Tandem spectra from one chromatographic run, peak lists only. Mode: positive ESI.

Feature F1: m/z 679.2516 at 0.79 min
Very strong (over 50%): 337.097; 365.127. Strong (20 to 50%): 338.107. Medium (5 to 20%): 366.137. Weak (up to 5%): 164.014; 164.069; 305.102; 338.022; 338.222; 339.115; 344.159; 364.979; 367.134; 405.013; 487.015; 563.296; 564.200; 582.216.

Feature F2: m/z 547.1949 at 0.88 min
Very strong (over 50%): 337.098. Strong (20 to 50%): 338.110. Medium (5 to 20%): 233.074; 337.018; 338.059. Weak (up to 5%): 92.114; 207.095; 233.042; 234.084; 235.177; 321.908; 337.308; 339.126; 371.220.

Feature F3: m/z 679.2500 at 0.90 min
Very strong (over 50%): 337.106; 365.138. Strong (20 to 50%): 366.137. Medium (5 to 20%): 338.100; 365.074; 367.146. Weak (up to 5%): 106.042; 149.062; 243.102; 345.154; 358.228.

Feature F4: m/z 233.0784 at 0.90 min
Very strong (over 50%): 233.078. Medium (5 to 20%): 179.104.

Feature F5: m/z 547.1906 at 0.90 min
Very strong (over 50%): 337.103. Medium (5 to 20%): 233.080; 338.100. Weak (up to 5%): 247.764; 336.937; 337.025; 338.048; 339.106.

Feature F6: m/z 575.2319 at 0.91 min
Very strong (over 50%): 365.130. Strong (20 to 50%): 337.102; 366.148. Medium (5 to 20%): 233.069; 260.076; 261.015; 261.067; 261.111; 305.156; 337.176; 338.117; 339.223; 339.979; 365.052; 365.083; 366.072; 366.103; 390.020; 420.087; 547.051. Weak (up to 5%): 148.859; 233.090; 260.828; 339.110; 340.402.

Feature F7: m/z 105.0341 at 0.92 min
Very strong (over 50%): 105.033. Medium (5 to 20%): 105.065.

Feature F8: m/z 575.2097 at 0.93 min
Very strong (over 50%): 261.099; 337.102; 365.135. Strong (20 to 50%): 338.110; 365.089; 366.134. Medium (5 to 20%): 146.086; 231.092; 234.084; 260.892; 262.109; 265.151; 313.065; 315.113; 316.104; 365.052; 365.275; 367.017; 367.094; 367.131; 429.268; 476.775; 525.930; 532.253. Weak (up to 5%): 463.390.

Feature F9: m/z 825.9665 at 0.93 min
Very strong (over 50%): 175.971; 201.927; 246.877; 259.004; 265.887; 299.946; 337.891; 355.909; 370.871; 372.071; 400.187; 431.950; 453.887; 469.783; 469.912; 512.059; 565.962; 582.886; 582.920; 586.907; 681.558; 805.711; 821.921; 821.963; 821.998. Strong (20 to 50%): 240.282; 240.956; 265.118; 268.882; 472.857; 561.945; 579.920; 582.604.

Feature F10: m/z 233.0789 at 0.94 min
Very strong (over 50%): 233.079. Weak (up to 5%): 167.595.

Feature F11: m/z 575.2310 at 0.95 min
Very strong (over 50%): 365.133. Strong (20 to 50%): 233.063; 261.100; 337.096; 338.094; 366.126. Medium (5 to 20%): 247.048; 262.107; 337.025; 337.054; 341.243; 352.997; 366.167; 531.114; 531.275. Weak (up to 5%): 368.416; 391.907.

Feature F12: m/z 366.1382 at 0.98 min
Very strong (over 50%): 366.143. Strong (20 to 50%): 243.076; 337.174; 357.227. Medium (5 to 20%): 243.108; 339.231.

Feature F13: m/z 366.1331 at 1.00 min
Very strong (over 50%): 191.036; 243.089. Strong (20 to 50%): 243.911.

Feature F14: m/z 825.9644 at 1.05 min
Very strong (over 50%): 245.900. Strong (20 to 50%): 180.934; 227.916; 266.890; 367.889; 471.904; 579.908; 581.907; 581.946; 676.004; 693.875; 693.964. Medium (5 to 20%): 243.902; 246.057; 257.920; 351.904; 379.078; 427.916; 563.970; 667.891; 693.714; 711.970; 717.856; 721.689; 789.984.

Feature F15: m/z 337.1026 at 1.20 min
Very strong (over 50%): 154.374; 319.293.

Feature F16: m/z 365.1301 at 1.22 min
Very strong (over 50%): 365.131. Medium (5 to 20%): 166.092; 337.199; 360.222; 361.774.

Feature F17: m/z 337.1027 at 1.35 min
Very strong (over 50%): 337.105. Weak (up to 5%): 335.216.

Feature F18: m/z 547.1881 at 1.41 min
Very strong (over 50%): 337.103. Strong (20 to 50%): 233.078; 338.077; 338.102. Medium (5 to 20%): 194.960; 233.053; 235.048; 279.080; 336.971; 368.087; 505.225; 547.186. Weak (up to 5%): 219.840; 341.770.

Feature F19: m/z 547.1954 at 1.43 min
Very strong (over 50%): 337.104. Strong (20 to 50%): 233.084; 338.114. Medium (5 to 20%): 197.105; 233.041; 235.092; 471.032; 545.348. Weak (up to 5%): 234.073; 257.925; 338.000; 344.160.

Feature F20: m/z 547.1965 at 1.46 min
Very strong (over 50%): 337.106. Medium (5 to 20%): 233.070; 234.085; 337.050; 338.105. Weak (up to 5%): 339.127; 359.203.

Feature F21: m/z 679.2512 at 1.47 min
Very strong (over 50%): 337.100; 365.131. Strong (20 to 50%): 366.134. Medium (5 to 20%): 164.074; 243.109; 337.057; 338.111; 365.085. Weak (up to 5%): 338.066; 343.143; 365.019; 367.138; 391.074; 645.124.

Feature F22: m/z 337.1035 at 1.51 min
Very strong (over 50%): 337.101. Weak (up to 5%): 215.026.

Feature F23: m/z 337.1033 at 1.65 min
Very strong (over 50%): 337.099. Weak (up to 5%): 205.232; 273.831; 331.221.

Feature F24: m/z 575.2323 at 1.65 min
Very strong (over 50%): 337.110; 365.139. Strong (20 to 50%): 243.095; 261.116; 337.067; 366.137. Medium (5 to 20%): 104.939; 164.071; 217.027; 233.084; 263.121; 323.101; 336.890; 336.962; 337.044; 337.999; 338.105. Weak (up to 5%): 365.058.

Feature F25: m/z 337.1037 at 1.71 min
Very strong (over 50%): 337.106. Medium (5 to 20%): 337.009. Weak (up to 5%): 336.240; 336.885; 337.175; 337.260.

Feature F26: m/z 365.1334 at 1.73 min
Very strong (over 50%): 365.134. Medium (5 to 20%): 253.030.

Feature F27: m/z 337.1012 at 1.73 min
Very strong (over 50%): 337.107. Strong (20 to 50%): 337.062. Medium (5 to 20%): 337.029. Weak (up to 5%): 337.256.

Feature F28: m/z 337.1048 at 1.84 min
Very strong (over 50%): 337.102. Weak (up to 5%): 279.189; 294.813; 311.072; 312.133; 335.237.

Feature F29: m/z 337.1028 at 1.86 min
Very strong (over 50%): 337.103. Weak (up to 5%): 150.068; 293.052.

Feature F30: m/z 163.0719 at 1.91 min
Very strong (over 50%): 105.035. Medium (5 to 20%): 105.137.

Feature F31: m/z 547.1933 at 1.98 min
Very strong (over 50%): 337.103. Strong (20 to 50%): 233.079; 338.108. Medium (5 to 20%): 229.910; 337.361; 337.752; 339.115. Weak (up to 5%): 234.080; 334.058; 334.229; 337.034; 545.287.

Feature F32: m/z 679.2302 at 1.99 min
Very strong (over 50%): 337.107; 365.134. Medium (5 to 20%): 338.105; 366.147.

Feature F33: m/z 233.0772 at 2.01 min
Very strong (over 50%): 233.078. Medium (5 to 20%): 233.044.

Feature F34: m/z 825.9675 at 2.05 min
Very strong (over 50%): 228.906; 263.888; 335.893; 451.898. Strong (20 to 50%): 252.913; 261.907; 265.897; 267.051; 271.052; 355.880; 358.903; 365.151; 378.889; 391.938; 422.887; 449.900; 464.055; 471.912; 544.281; 567.271; 584.914; 619.001; 690.019; 693.995; 822.022. Medium (5 to 20%): 467.869; 560.477.

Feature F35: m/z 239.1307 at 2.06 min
Very strong (over 50%): 163.077. Medium (5 to 20%): 85.082; 93.052; 95.085; 105.028; 212.006.

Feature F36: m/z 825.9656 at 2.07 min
Very strong (over 50%): 825.968. Medium (5 to 20%): 246.923; 247.878; 247.928; 273.914; 275.882; 321.927; 335.873; 337.876; 443.145; 469.884; 471.916; 510.097; 532.925; 561.922; 577.979; 579.944; 581.952; 583.841; 583.935; 620.182; 636.047; 673.922; 695.938; 763.255; 783.919; 822.997. Weak (up to 5%): 287.879; 299.916; 357.891; 365.144; 401.183; 539.122; 579.910.

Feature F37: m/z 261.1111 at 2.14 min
Very strong (over 50%): 261.110. Medium (5 to 20%): 149.078.

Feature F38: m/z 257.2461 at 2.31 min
Very strong (over 50%): 85.070; 163.069; 238.235. Strong (20 to 50%): 241.137.

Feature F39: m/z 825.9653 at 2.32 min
Very strong (over 50%): 825.965. Strong (20 to 50%): 357.909. Medium (5 to 20%): 263.913; 264.884; 321.005; 348.900; 393.003; 447.908; 470.873; 525.162; 531.143; 565.916; 572.937; 583.877; 596.921; 655.966; 676.011; 677.966; 693.837; 693.947; 694.552; 695.951; 711.903; 711.957; 766.988; 818.003; 821.988; 823.988. Weak (up to 5%): 125.096; 223.135; 446.736; 673.910; 770.108.

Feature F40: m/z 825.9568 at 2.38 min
Very strong (over 50%): 825.966. Strong (20 to 50%): 246.864; 263.904; 281.941; 337.798; 360.865; 469.903. Medium (5 to 20%): 234.970; 245.897; 245.909; 259.905; 261.900; 264.880; 270.902; 319.925; 338.114; 373.882; 420.076; 445.150; 451.903; 470.906; 471.912; 531.232; 544.974; 559.903; 581.946; 611.274; 613.251; 683.126; 693.912; 693.962; 790.936; 803.355; 813.800; 822.028; 823.417.

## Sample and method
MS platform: maXis
Method: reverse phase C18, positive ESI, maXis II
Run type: blank
Data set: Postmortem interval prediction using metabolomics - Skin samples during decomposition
